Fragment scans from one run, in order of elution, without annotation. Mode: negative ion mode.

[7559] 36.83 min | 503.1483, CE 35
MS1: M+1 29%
- 251.1419/100
- 295.2723/2
- 444.9567/4

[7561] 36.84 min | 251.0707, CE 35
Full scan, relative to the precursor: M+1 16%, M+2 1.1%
- 206.1543/15
- 207.1152/100
- 208.1283/91
- 209.1519/15
- 222.0756/75
- 223.1421/95

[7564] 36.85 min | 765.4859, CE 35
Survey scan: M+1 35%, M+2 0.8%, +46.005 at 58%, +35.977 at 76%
- 721.3713/100

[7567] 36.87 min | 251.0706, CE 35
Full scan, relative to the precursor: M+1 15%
- 148.9842/19
- 206.0083/22
- 207.1378/100
- 208.1118/72
- 209.1757/15
- 222.0743/85
- 223.1115/100

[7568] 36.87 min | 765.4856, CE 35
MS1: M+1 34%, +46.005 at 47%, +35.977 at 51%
- 721.3305/100

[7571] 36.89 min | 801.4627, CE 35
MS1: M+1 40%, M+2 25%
- 721.3585/100
- 764.6194/5
- 765.2242/13

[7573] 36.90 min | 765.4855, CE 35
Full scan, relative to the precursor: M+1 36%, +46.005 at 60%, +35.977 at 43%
- 721.3732/100

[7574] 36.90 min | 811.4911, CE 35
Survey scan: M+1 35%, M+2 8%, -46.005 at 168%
- 311.7229/42
- 448.8787/28
- 485.0696/49
- 591.7082/100
- 753.9991/63
- 774.9698/42
- 779.4405/28

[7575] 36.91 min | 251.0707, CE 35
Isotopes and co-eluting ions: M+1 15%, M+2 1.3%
- 149.0719/14
- 179.2251/16
- 206.0564/22
- 207.0931/87
- 208.1238/76
- 209.2225/16
- 222.1225/84
- 223.1203/100

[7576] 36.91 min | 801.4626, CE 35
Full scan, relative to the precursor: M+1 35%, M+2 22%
- 721.3604/100
- 764.3832/3
- 765.1288/18

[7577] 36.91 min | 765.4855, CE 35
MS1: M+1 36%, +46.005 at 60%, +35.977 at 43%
- 721.3853/100
- 722.3502/34

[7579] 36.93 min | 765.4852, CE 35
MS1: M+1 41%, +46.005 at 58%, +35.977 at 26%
- 721.3561/100

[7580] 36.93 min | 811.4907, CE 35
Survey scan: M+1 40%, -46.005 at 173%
- 705.4007/93
- 753.7861/100
- 769.3391/56
- 775.2419/50

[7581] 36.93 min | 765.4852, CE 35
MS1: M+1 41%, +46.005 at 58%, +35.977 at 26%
- 721.5798/89
- 722.3109/100

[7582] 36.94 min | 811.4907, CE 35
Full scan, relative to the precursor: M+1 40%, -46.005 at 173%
- 593.1097/93
- 721.3333/100
- 753.8329/80

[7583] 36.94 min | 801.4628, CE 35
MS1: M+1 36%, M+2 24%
- 721.3487/100
- 764.5091/3
- 765.1679/15

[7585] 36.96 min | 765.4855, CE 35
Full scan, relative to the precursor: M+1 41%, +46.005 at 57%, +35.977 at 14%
- 721.3904/100

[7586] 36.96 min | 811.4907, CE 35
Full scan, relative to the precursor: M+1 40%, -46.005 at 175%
- 791.3597/100

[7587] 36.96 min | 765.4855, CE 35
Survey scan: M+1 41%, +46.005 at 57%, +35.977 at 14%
- 721.4942/57
- 722.3809/100

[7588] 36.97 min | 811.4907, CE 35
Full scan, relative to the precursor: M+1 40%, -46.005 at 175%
- 593.2402/26
- 722.6563/26
- 802.8895/100

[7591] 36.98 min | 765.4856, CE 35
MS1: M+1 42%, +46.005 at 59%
- 721.3625/100

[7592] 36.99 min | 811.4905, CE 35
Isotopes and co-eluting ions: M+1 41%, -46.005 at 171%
- 790.6570/100

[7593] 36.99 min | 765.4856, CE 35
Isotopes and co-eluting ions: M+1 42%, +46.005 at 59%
- 721.5316/76
- 722.3354/100

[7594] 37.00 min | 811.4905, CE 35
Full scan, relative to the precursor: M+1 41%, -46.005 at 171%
- 747.5361/100

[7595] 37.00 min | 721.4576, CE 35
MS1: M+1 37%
- 300.2333/3
- 342.3764/10
- 356.3236/16
- 382.1556/7
- 396.4150/10
- 398.3229/7
- 412.3203/6
- 438.3799/30
- 452.3135/14
- 481.4386/3
- 494.3120/12
- 495.3176/57
- 509.3071/22
- 512.2560/100
- 526.3844/62
- 537.2811/4
- 551.2825/42
- 565.3112/14
- 568.3210/78
- 580.3807/6
- 582.3967/24
- 607.3103/4
- 608.3966/6
- 624.4300/9
- 660.3931/4
- 664.4469/11
- 677.3692/6
- 703.3480/60

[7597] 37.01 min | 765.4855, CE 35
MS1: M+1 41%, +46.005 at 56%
- 721.3205/100

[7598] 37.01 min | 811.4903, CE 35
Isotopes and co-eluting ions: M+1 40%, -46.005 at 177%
- 495.1505/79
- 775.5752/100

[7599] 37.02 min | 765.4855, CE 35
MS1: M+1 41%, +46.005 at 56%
- 721.6260/100
- 722.2988/57
- 723.2741/4

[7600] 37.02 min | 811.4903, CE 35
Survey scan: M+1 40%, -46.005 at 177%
- 344.5389/84
- 753.5473/100
- 794.2725/33

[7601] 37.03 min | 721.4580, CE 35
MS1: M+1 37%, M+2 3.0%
- 342.3428/8
- 356.3414/13
- 382.2621/6
- 396.3453/9
- 398.3250/8
- 412.3525/4
- 438.3392/26
- 452.3540/11
- 494.5131/16
- 495.3594/52
- 508.4792/5
- 509.3134/24
- 512.3773/100
- 526.2858/60
- 537.2197/4
- 551.2717/43
- 565.3375/12
- 568.3525/73
- 580.2872/7
- 582.3356/23
- 592.4659/4
- 607.3708/4
- 608.4522/4
- 624.4160/10
- 660.3092/4
- 664.4670/9
- 677.4464/5
- 703.3307/56

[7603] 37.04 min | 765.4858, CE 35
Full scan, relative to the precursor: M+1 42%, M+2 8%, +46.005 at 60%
- 721.3391/100

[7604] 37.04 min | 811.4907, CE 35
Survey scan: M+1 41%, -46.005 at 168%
- 387.1140/52
- 405.3233/100

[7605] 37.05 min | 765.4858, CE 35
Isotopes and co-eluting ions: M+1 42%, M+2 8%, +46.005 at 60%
- 721.5068/75
- 722.3366/100

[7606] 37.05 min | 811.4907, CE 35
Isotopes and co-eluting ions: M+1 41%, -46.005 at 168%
- 607.2388/100
- 768.1370/67

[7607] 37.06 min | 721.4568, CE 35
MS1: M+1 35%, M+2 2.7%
- 299.2590/5
- 342.2692/10
- 356.3093/15
- 382.2402/4
- 396.3043/12
- 398.4138/8
- 412.4581/4
- 438.3411/30
- 452.3381/11
- 494.3972/11
- 495.2994/56
- 508.5103/4
- 509.4137/23
- 512.3473/100
- 526.3658/57
- 537.2896/4
- 550.6176/4
- 551.3335/39
- 565.3826/14
- 568.3342/75
- 580.3415/6
- 582.4358/21
- 607.3550/4
- 608.3633/4
- 624.3884/7
- 664.4508/9
- 677.3834/6
- 703.3085/61

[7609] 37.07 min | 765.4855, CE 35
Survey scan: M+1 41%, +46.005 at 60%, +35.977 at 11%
- 721.3672/100

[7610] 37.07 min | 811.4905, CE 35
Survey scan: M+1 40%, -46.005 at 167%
- 669.7053/32
- 723.2462/24
- 754.1207/100
- 775.6309/43

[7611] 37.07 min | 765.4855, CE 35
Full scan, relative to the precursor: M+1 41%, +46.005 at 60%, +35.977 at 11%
- 721.3870/75
- 722.3939/100

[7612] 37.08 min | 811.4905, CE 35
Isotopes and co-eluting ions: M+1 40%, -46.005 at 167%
- 262.1472/100
- 753.7447/78
- 755.0422/55

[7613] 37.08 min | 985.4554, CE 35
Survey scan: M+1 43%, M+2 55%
- 622.1980/72
- 714.0603/58
- 721.4243/100
- 764.9077/36

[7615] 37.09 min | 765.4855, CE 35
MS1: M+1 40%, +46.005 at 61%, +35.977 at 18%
- 721.3304/100

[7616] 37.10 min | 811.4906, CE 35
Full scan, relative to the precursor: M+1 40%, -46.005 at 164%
- 293.1750/24
- 591.3077/30
- 608.0043/100
- 753.7688/96
- 791.4003/27

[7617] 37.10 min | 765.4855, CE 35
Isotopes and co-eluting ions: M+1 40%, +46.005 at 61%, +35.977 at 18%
- 721.6656/88
- 722.3860/100

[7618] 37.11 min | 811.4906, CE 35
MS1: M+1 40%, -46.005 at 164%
- 593.2283/100
- 676.2347/41
- 693.0119/81
- 753.9744/74

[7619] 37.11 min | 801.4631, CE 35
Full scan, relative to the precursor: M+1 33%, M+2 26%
- 721.3860/100
- 764.9894/18

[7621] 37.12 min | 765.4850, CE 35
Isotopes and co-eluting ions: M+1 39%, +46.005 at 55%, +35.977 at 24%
- 721.3773/100

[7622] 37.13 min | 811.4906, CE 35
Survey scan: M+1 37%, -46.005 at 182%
- 353.4313/38
- 471.2013/79
- 489.2629/56
- 548.0074/18
- 725.5815/43
- 753.9740/100
- 767.4935/26

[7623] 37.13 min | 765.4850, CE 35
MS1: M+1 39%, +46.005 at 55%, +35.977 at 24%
- 721.3697/100
- 722.3557/26

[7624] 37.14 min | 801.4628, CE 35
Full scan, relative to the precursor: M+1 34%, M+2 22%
- 721.3170/100
- 765.0075/17

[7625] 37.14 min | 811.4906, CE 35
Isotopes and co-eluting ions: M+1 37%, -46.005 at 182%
- 463.0200/20
- 545.8592/18
- 593.2779/100
- 714.1512/33
- 725.0662/25
- 762.7252/39
- 765.6035/30

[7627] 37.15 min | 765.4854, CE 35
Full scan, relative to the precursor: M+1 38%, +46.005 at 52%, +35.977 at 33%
- 721.3376/100

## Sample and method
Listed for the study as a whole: Jatropha curcas, blank sample
Acquired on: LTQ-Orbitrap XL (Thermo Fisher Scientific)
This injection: tissue: fruit; dev stage: stage 4; organism: Jatropha curcas; isolate: KDRI2022_SE15_JC0004
Title: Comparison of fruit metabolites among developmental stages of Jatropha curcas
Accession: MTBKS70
